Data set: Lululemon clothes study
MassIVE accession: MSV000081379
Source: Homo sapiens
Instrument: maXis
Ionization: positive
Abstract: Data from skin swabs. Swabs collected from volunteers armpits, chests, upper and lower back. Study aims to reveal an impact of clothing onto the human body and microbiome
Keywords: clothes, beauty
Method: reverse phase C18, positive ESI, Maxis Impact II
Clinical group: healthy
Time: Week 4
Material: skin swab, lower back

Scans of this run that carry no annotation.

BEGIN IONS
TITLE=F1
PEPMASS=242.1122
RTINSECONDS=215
119.089 17
131.049 30
137.093 25
138.097 26
141.028 21
145.102 25
153.089 19
159.080 22
162.997 20
165.124 20
183.143 26
184.147 21
185.086 22
200.163 23
205.107 20
207.140 21
211.099 21
211.169 17
220.105 22
221.025 26
221.093 43
223.135 21
224.178 21
225.145 29
227.121 17
229.079 21
230.129 25
242.112 100
END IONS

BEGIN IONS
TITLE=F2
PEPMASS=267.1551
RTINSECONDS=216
135.106 8
141.104 7
150.100 8
153.955 9
157.102 8
163.112 10
167.093 8
176.044 8
177.090 8
178.096 10
180.145 13
183.096 8
191.106 11
193.073 9
195.079 11
205.124 7
207.103 9
207.146 10
212.111 8
218.080 12
218.104 11
219.096 12
223.094 12
229.037 9
241.029 9
246.066 9
258.106 8
267.158 100
END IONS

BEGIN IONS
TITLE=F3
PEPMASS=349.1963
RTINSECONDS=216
83.081 6
99.044 5
107.083 5
123.048 6
123.079 5
127.074 5
163.038 6
166.101 7
195.093 5
205.084 5
220.064 4
226.120 5
229.149 5
238.208 4
247.127 6
264.124 6
273.150 5
275.061 4
290.318 5
311.220 5
313.164 5
313.247 5
314.179 5
315.234 4
338.138 5
339.057 5
347.212 5
349.200 100
END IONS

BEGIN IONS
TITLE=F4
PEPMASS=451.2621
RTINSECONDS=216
125.093 10
135.123 11
181.044 10
199.041 11
202.109 10
204.087 13
209.151 10
210.025 12
223.129 10
227.067 12
239.035 10
251.131 17
251.191 12
261.100 13
267.161 10
274.163 10
307.167 10
308.167 11
324.179 11
347.125 12
349.016 11
353.228 14
381.183 11
389.236 11
393.213 12
434.136 12
449.216 23
451.266 100
END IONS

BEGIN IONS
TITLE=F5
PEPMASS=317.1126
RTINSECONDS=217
87.009 9
107.029 11
107.049 29
107.074 8
115.038 9
147.037 9
149.059 16
150.059 10
158.998 12
185.039 18
186.038 8
194.051 9
201.114 8
209.085 9
219.018 11
231.016 17
249.031 8
251.093 15
254.091 8
260.097 17
267.040 10
283.165 19
289.138 10
291.043 14
309.048 18
309.123 8
315.176 12
317.116 100
END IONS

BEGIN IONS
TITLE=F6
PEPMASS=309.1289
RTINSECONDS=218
109.066 6
125.094 7
131.054 8
147.078 9
161.131 6
165.053 7
174.081 6
181.119 8
182.123 6
183.097 6
203.081 7
206.055 7
209.096 6
212.032 10
223.144 6
228.155 8
235.260 6
245.115 7
246.088 6
247.073 6
260.119 8
291.153 6
291.203 6
294.195 6
302.201 6
307.160 7
307.187 11
309.129 100
END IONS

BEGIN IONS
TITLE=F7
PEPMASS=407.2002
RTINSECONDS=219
137.023 6
139.051 6
161.136 8
167.068 7
169.073 6
207.097 9
207.140 6
209.065 7
235.126 7
251.122 19
252.126 6
259.131 6
265.145 6
291.153 9
293.135 7
294.133 7
298.161 8
305.189 9
317.100 9
317.157 6
318.076 8
321.163 8
325.065 7
362.110 10
377.191 7
391.278 7
405.188 10
407.204 100
END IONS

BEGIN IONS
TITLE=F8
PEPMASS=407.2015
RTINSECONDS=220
99.030 8
167.103 9
183.100 8
186.106 8
205.064 8
207.099 7
222.125 7
225.109 8
232.927 8
233.116 12
249.155 9
251.122 23
252.132 7
261.148 9
264.124 9
275.117 7
279.155 8
293.138 11
300.131 12
307.169 7
389.196 8
391.198 8
399.216 12
401.117 9
402.754 7
405.188 30
405.214 9
407.203 100
END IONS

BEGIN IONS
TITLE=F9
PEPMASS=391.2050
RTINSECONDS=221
110.107 13
127.084 17
156.110 14
166.085 15
171.102 16
176.063 13
181.069 17
183.095 15
185.081 15
189.111 20
191.081 13
197.124 14
199.136 17
210.019 23
219.073 17
220.098 13
223.112 17
243.033 16
245.137 15
253.124 14
259.160 17
288.086 19
311.118 14
339.014 15
359.147 21
389.198 20
389.250 90
391.209 100
END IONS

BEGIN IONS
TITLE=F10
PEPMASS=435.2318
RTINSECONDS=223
123.044 85
130.091 64
139.105 81
191.074 60
205.164 70
219.064 60
236.132 62
254.056 83
263.060 60
265.096 62
266.102 70
274.150 72
320.179 72
321.128 66
321.162 70
348.100 60
375.213 66
382.200 64
384.970 66
386.710 66
391.129 68
404.138 66
415.323 68
416.176 70
421.237 79
426.724 79
433.204 100
433.258 98
END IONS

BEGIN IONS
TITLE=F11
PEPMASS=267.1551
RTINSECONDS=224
85.064 11
108.097 13
121.103 11
137.135 11
141.088 15
161.053 16
163.061 15
167.106 12
169.086 12
169.104 12
180.073 14
181.047 13
181.141 11
189.126 11
206.084 11
207.088 15
213.040 16
221.114 12
222.194 14
223.133 13
229.064 16
230.199 12
233.152 13
247.070 19
248.023 13
249.094 12
249.152 13
267.155 100
END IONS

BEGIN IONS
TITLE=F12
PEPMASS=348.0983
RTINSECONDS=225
92.067 35
95.085 42
97.065 36
113.051 45
113.088 46
125.024 36
125.089 47
137.098 40
159.027 40
160.081 45
165.042 44
167.103 67
169.066 36
207.094 44
217.099 36
217.155 38
225.115 36
248.079 40
251.201 38
261.126 37
298.096 37
311.219 100
316.133 44
329.056 37
331.089 40
331.206 36
333.199 45
346.253 37
END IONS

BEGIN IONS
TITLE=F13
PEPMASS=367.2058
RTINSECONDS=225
101.062 39
109.063 43
124.080 41
147.068 44
156.107 46
157.089 46
180.078 49
195.096 83
205.060 51
208.098 41
218.066 43
222.110 40
224.070 63
265.140 41
267.161 71
279.145 40
297.020 44
297.147 49
297.205 43
307.202 100
323.247 40
331.187 40
335.149 41
348.149 43
354.131 51
365.116 40
365.131 44
365.190 66
END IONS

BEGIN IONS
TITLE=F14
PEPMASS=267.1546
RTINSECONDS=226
81.070 15
105.061 12
111.043 13
122.100 12
123.121 22
143.113 17
149.014 22
154.064 19
161.068 14
162.060 12
167.974 13
191.111 20
192.095 15
195.085 16
211.019 16
221.034 13
223.100 17
231.137 14
235.043 13
248.095 13
249.088 15
249.148 28
251.134 15
251.169 15
256.078 15
261.119 14
265.143 20
267.156 100
END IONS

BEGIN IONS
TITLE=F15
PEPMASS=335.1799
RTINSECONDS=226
99.042 7
107.054 9
117.044 8
133.102 9
137.058 13
147.114 8
149.062 10
193.134 12
195.063 7
207.151 9
209.114 7
219.046 10
229.070 11
237.161 7
263.137 8
267.097 9
269.076 7
271.030 8
274.189 11
285.092 10
297.198 8
317.170 9
318.158 9
326.046 8
327.140 7
333.077 10
333.168 8
335.184 100
END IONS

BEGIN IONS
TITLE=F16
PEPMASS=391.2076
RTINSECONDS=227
137.059 10
138.128 16
139.072 12
155.104 13
161.090 12
165.109 10
191.141 10
199.144 12
203.107 10
205.124 10
233.151 10
235.114 12
237.081 13
240.136 12
246.126 16
251.117 21
252.132 12
275.123 15
278.097 11
279.081 10
293.256 12
312.225 12
317.210 11
343.048 14
350.971 11
361.753 14
373.200 12
391.211 100
END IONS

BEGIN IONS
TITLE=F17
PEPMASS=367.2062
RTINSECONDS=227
95.091 20
135.076 20
151.100 22
155.069 19
156.080 19
167.064 40
172.017 25
173.131 22
179.075 23
194.085 22
195.099 20
224.136 27
234.171 19
241.007 20
249.141 19
251.125 24
257.032 22
262.108 26
263.079 22
285.132 22
321.156 20
336.225 19
336.671 19
341.099 25
351.189 20
356.090 26
365.196 35
367.210 100
END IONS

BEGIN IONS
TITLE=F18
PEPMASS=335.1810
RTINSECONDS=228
99.042 14
107.083 16
120.082 11
127.082 18
143.108 13
165.168 12
167.118 11
191.138 13
197.081 11
200.076 14
209.160 12
215.056 11
215.103 10
219.170 10
227.067 13
235.132 12
249.081 15
249.134 12
256.126 22
277.145 10
314.086 12
315.174 12
315.669 19
317.135 14
318.183 12
319.175 16
325.657 11
335.184 100
END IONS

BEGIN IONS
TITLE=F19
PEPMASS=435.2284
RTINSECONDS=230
99.030 58
119.052 47
131.095 83
137.072 47
137.097 50
167.069 85
175.147 45
183.100 57
207.102 62
254.116 55
267.158 55
276.118 50
281.148 47
290.103 52
295.145 60
309.189 48
311.191 45
346.105 65
357.150 53
359.133 53
365.238 53
377.227 45
401.232 55
415.186 47
433.186 65
433.225 62
433.255 100
433.696 73
END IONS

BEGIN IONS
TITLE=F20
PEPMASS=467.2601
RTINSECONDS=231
95.087 46
97.104 30
99.078 23
124.075 27
135.076 24
137.100 19
151.073 26
172.069 21
175.118 29
199.102 21
225.109 19
251.126 21
251.160 32
265.138 45
267.123 39
267.160 26
268.133 27
273.096 19
343.221 23
369.790 24
386.213 24
401.180 21
407.204 22
409.218 28
412.172 25
460.128 25
465.251 34
467.265 100
END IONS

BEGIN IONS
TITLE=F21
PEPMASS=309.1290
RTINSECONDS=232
91.064 3
95.046 4
99.043 3
115.036 4
119.082 4
121.064 4
123.081 4
125.096 5
169.121 4
193.166 4
207.142 4
209.119 7
211.170 6
223.189 4
238.100 4
251.112 4
252.053 4
252.095 5
253.123 4
273.152 4
273.186 3
275.196 4
275.223 4
293.212 13
299.083 4
299.131 4
307.154 4
309.131 100
END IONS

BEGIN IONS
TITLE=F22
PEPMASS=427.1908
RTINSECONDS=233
109.091 9
171.130 9
181.087 9
183.046 9
191.150 10
195.095 8
197.073 9
203.079 11
209.077 13
214.035 10
217.142 12
223.132 15
224.097 9
231.050 8
282.060 9
291.102 9
301.098 11
319.168 10
341.143 9
392.287 11
406.282 9
409.257 9
415.210 12
418.165 10
425.160 9
425.213 13
425.252 14
427.194 100
END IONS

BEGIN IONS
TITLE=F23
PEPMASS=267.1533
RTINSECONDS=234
105.032 13
105.069 11
127.072 10
133.102 12
149.058 8
166.088 10
185.132 11
190.127 9
191.105 11
191.144 12
194.099 12
195.110 8
198.019 8
207.137 9
209.082 12
222.143 11
233.057 10
233.151 13
234.122 14
235.111 10
247.123 10
249.123 10
249.148 14
251.175 11
253.148 12
258.128 10
265.131 10
267.156 100
END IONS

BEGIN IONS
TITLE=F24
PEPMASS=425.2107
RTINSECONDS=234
95.046 12
99.042 11
123.086 10
129.846 10
143.108 11
155.106 10
179.040 9
197.112 14
201.150 9
202.109 11
207.105 10
213.159 10
217.126 12
232.185 11
242.121 9
251.161 13
273.112 12
308.160 12
326.125 10
336.221 10
387.204 9
393.230 13
397.154 10
407.242 9
422.259 9
423.201 25
423.240 31
425.216 100
END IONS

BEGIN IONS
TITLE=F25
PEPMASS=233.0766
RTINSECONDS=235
101.066 11
121.059 15
123.119 12
141.093 11
192.065 16
199.063 11
209.065 21
233.077 100
END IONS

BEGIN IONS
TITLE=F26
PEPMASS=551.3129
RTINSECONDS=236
100.050 29
107.091 25
193.123 25
212.064 25
237.091 25
251.166 25
252.050 29
259.022 28
262.114 45
269.131 30
294.141 25
314.990 25
335.185 32
349.174 26
357.106 29
376.135 25
392.185 32
398.210 25
402.198 26
410.228 32
417.192 26
431.133 28
493.274 33
529.653 27
534.301 29
549.300 83
549.390 28
551.318 100
END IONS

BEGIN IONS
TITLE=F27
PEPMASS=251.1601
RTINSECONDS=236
81.068 9
83.076 10
123.080 11
125.098 9
133.013 9
134.993 9
149.128 13
161.126 9
174.100 9
191.136 9
191.174 4
193.043 9
193.156 6
197.009 7
209.076 13
215.056 9
215.146 9
217.076 6
218.086 9
230.033 9
230.075 6
233.163 9
234.949 9
235.083 7
239.063 9
249.021 7
251.163 100
END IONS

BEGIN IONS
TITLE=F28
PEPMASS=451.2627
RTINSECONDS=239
147.056 7
185.061 7
194.071 6
207.096 7
229.034 6
237.044 8
241.109 6
245.130 7
246.157 6
250.046 7
250.138 6
251.117 6
265.142 6
267.060 14
277.135 6
282.174 7
297.078 6
310.998 6
333.204 9
335.179 12
369.238 6
383.193 7
393.219 9
403.196 6
432.199 7
435.229 7
449.252 20
451.265 100
END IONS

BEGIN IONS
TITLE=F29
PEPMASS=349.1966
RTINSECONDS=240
99.046 10
111.082 14
113.057 16
137.100 10
160.091 11
175.074 14
177.119 10
183.100 14
193.126 11
202.072 18
206.120 10
209.059 11
210.114 12
213.100 10
221.108 12
241.146 13
243.095 11
248.192 13
293.150 11
295.190 12
308.118 10
309.080 14
319.139 15
324.182 12
329.181 13
338.185 12
347.177 14
349.199 100
END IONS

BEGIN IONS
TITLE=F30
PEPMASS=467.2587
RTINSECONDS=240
109.068 18
127.079 17
135.078 16
139.051 17
153.089 17
184.076 15
207.105 16
209.154 15
215.070 16
227.124 16
233.113 16
245.142 16
246.097 19
251.125 75
261.111 29
265.144 22
266.147 19
281.138 26
303.150 18
313.165 20
349.165 15
351.171 22
361.151 18
390.699 17
391.206 16
465.212 29
465.261 34
467.260 100
END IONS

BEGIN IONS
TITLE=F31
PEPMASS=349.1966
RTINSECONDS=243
93.057 3
105.032 2
107.050 2
108.089 2
109.105 2
111.081 2
113.064 3
121.048 2
125.099 4
147.078 2
151.075 4
161.096 3
177.084 2
177.132 2
178.045 2
179.046 2
201.167 2
225.100 2
238.067 2
249.062 4
251.201 3
261.128 2
264.111 2
274.130 3
277.218 3
300.103 2
320.674 2
349.200 100
END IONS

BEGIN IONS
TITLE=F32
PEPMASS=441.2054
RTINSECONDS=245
93.068 6
117.085 6
121.090 6
127.077 7
139.036 7
149.099 8
151.070 6
171.112 8
181.009 5
181.044 6
183.103 7
184.075 6
195.079 6
211.070 6
254.128 6
262.153 7
267.115 6
293.139 6
318.161 10
325.198 7
329.655 6
387.196 6
404.213 6
410.124 6
417.884 6
421.248 6
439.235 11
441.210 100
END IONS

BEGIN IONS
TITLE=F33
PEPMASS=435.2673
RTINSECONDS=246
139.051 11
155.062 19
173.079 10
175.098 12
189.108 18
213.045 9
213.110 11
220.076 9
227.126 10
227.133 11
228.131 11
230.120 10
305.116 9
319.149 18
334.751 9
360.069 9
373.196 10
377.197 14
383.200 14
389.190 14
395.088 9
401.224 17
402.215 13
417.257 10
418.267 9
433.214 13
433.255 11
435.270 100
END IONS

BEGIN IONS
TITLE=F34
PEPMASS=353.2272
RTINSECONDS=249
91.053 3
99.062 4
103.050 4
109.104 5
114.096 4
159.115 3
161.093 8
181.055 4
183.106 4
205.138 4
209.149 3
211.129 4
219.135 3
229.071 4
244.978 4
247.074 4
271.197 5
287.083 4
295.201 4
315.200 4
334.169 5
335.178 5
337.099 3
338.190 7
338.248 4
343.100 4
351.217 16
353.230 100
END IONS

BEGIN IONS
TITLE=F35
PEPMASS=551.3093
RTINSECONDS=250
163.065 16
193.121 15
194.096 16
207.102 18
213.156 16
217.067 18
229.053 14
241.100 14
253.098 17
259.096 16
291.162 15
293.173 26
307.164 17
307.190 19
337.191 15
353.230 14
365.114 14
396.115 16
409.223 16
437.125 16
447.265 16
455.204 17
466.671 17
468.755 15
533.304 21
549.271 27
549.308 95
551.315 100
END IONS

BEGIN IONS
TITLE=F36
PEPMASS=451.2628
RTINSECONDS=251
99.050 17
177.127 14
182.153 15
205.073 14
209.114 16
215.135 22
223.091 17
227.064 14
240.077 14
251.129 15
277.145 16
286.119 16
287.110 15
293.168 17
301.156 17
333.168 19
333.197 15
334.173 15
335.224 16
347.139 15
350.192 15
386.201 21
407.237 15
430.199 20
433.259 48
440.069 16
449.247 85
451.268 100
END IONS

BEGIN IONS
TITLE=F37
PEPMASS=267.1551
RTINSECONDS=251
99.044 21
123.004 14
123.039 14
129.046 17
133.970 22
135.113 15
151.107 17
159.077 19
161.131 15
163.066 13
165.081 17
169.091 22
183.043 24
189.137 27
203.186 27
205.158 12
206.095 20
207.054 21
208.104 14
209.118 19
215.120 20
221.156 17
247.111 22
248.170 12
248.198 18
249.040 14
249.155 17
267.157 100
END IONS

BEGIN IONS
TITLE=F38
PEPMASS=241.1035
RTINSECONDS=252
105.036 15
109.091 14
111.116 10
112.859 10
113.039 14
131.083 16
135.113 13
141.090 11
141.125 18
163.076 16
164.074 20
175.039 17
177.166 15
181.041 13
181.090 6
185.080 13
187.004 10
204.073 6
210.091 11
222.099 22
223.132 9
228.095 21
231.103 13
233.090 23
234.098 15
241.104 100
END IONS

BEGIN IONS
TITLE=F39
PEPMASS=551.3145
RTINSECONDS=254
119.086 14
151.077 15
184.069 22
185.121 16
209.070 18
215.146 15
222.137 14
225.043 15
265.137 16
293.118 17
293.167 19
311.191 15
318.140 16
319.189 16
336.269 15
347.198 15
354.168 15
355.146 20
356.876 17
365.203 20
374.148 15
375.184 15
433.231 21
456.099 16
461.256 18
549.306 37
549.359 19
551.316 100
END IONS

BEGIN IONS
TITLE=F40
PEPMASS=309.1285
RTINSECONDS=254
111.087 7
117.087 7
127.072 6
135.118 8
141.088 6
145.106 9
157.062 8
163.078 9
171.109 8
174.081 7
177.121 7
179.037 6
182.120 7
191.097 7
197.100 7
207.134 8
213.124 7
227.154 6
230.120 7
238.912 8
273.181 7
281.104 7
288.136 7
291.180 8
292.156 7
293.215 7
307.192 15
309.131 100
END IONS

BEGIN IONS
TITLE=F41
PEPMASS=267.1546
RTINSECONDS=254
95.048 13
102.086 15
109.064 13
113.056 14
123.116 17
126.066 21
135.122 16
153.091 9
156.075 12
161.012 11
163.116 16
181.052 11
186.114 10
196.975 15
203.146 11
204.093 19
205.121 10
217.111 14
223.129 10
227.205 11
231.064 15
231.139 11
240.099 15
249.103 13
249.145 20
249.178 11
251.210 12
267.156 100
END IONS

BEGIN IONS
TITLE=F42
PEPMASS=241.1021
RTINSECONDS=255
83.052 14
93.064 9
95.077 12
113.053 6
131.090 11
135.081 9
135.118 10
139.110 11
153.022 7
153.089 5
164.075 10
165.126 9
167.126 7
172.121 8
181.154 12
200.047 4
205.046 6
205.141 10
207.111 5
207.139 11
207.174 3
211.096 13
220.105 11
222.148 16
223.084 12
223.161 6
225.147 7
241.104 100
END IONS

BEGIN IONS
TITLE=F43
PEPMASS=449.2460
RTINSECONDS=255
95.085 13
107.085 31
113.058 13
123.041 14
140.048 13
144.095 19
185.123 15
195.145 14
196.095 14
205.126 17
222.121 16
241.099 14
248.063 14
251.127 14
286.104 15
291.155 14
306.180 19
333.158 38
375.169 17
391.217 25
392.207 15
403.220 14
429.225 15
430.249 25
431.255 20
433.255 18
447.236 42
449.250 100
END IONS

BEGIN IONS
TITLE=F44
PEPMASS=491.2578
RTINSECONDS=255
111.042 44
161.057 21
188.149 21
197.100 21
206.109 21
209.112 25
227.130 25
227.163 23
245.139 30
247.131 21
251.077 21
258.134 23
262.100 23
265.088 24
265.144 31
279.121 24
283.153 30
291.114 32
309.153 23
309.209 23
335.144 36
335.200 21
348.185 23
471.250 46
473.295 23
473.989 24
489.253 30
491.261 100
END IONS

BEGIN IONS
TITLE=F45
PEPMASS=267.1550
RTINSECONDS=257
93.072 8
99.080 11
109.104 15
111.120 8
145.065 9
147.111 8
157.116 14
166.136 7
167.111 9
169.099 8
169.119 11
192.075 9
195.151 6
197.115 7
205.108 15
207.140 10
209.113 9
209.156 6
213.167 8
216.102 10
221.105 4
223.132 7
245.106 9
249.115 8
249.145 7
265.137 10
267.156 100
END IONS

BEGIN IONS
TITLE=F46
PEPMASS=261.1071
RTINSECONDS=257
113.057 13
125.095 12
129.100 14
135.088 17
149.101 11
151.153 10
153.089 7
167.105 7
179.811 4
195.096 8
197.014 5
197.129 10
199.139 8
200.135 9
204.150 8
211.062 6
224.243 2
227.058 3
242.118 5
251.111 11
261.110 100
END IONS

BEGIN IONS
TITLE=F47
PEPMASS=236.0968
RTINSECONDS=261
83.087 62
101.094 43
113.059 55
128.911 13
135.081 57
135.116 43
137.100 36
151.080 60
153.025 57
166.026 40
173.042 40
189.112 72
195.099 49
201.142 43
209.043 62
219.105 45
227.058 100
228.056 55
231.052 49
236.099 66
END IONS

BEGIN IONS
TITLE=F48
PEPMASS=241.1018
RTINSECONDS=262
82.077 8
93.070 12
99.042 14
113.054 9
119.082 11
133.020 12
137.093 9
138.060 11
149.150 11
155.005 11
163.081 8
167.059 14
170.077 14
181.066 14
183.041 7
199.001 11
199.043 4
211.024 11
215.024 11
219.043 11
220.105 16
225.149 14
227.061 13
241.106 100
END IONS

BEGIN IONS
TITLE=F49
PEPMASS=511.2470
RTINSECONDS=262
123.081 16
125.102 18
131.059 24
134.025 17
143.087 18
167.077 17
179.032 19
183.100 21
189.112 30
190.085 17
201.128 16
207.137 15
211.094 16
299.097 16
323.134 18
327.194 20
385.145 16
393.183 17
403.173 17
435.236 22
451.256 26
458.681 21
465.243 18
468.138 17
477.284 19
479.299 15
509.281 27
511.250 100
END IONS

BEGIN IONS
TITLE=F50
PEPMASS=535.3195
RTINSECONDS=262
99.044 16
195.099 16
231.055 16
237.063 19
239.122 26
250.179 20
261.074 16
265.112 20
267.165 20
282.094 17
282.131 17
293.086 16
295.189 18
307.181 16
311.174 17
323.161 18
327.100 16
333.161 35
349.161 20
363.176 17
471.280 18
475.248 16
476.282 17
491.222 17
499.318 17
533.278 51
533.311 28
535.320 100
END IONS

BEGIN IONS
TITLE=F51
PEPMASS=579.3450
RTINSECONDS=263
99.046 21
133.086 31
141.078 20
167.083 20
184.069 25
187.077 24
206.089 21
221.138 23
241.106 32
255.126 21
309.179 20
337.109 29
344.185 25
351.214 35
363.217 23
405.287 26
429.262 22
437.253 21
465.212 21
466.261 20
497.368 20
519.290 36
525.294 27
560.277 24
561.277 23
571.186 24
577.336 100
579.349 64
END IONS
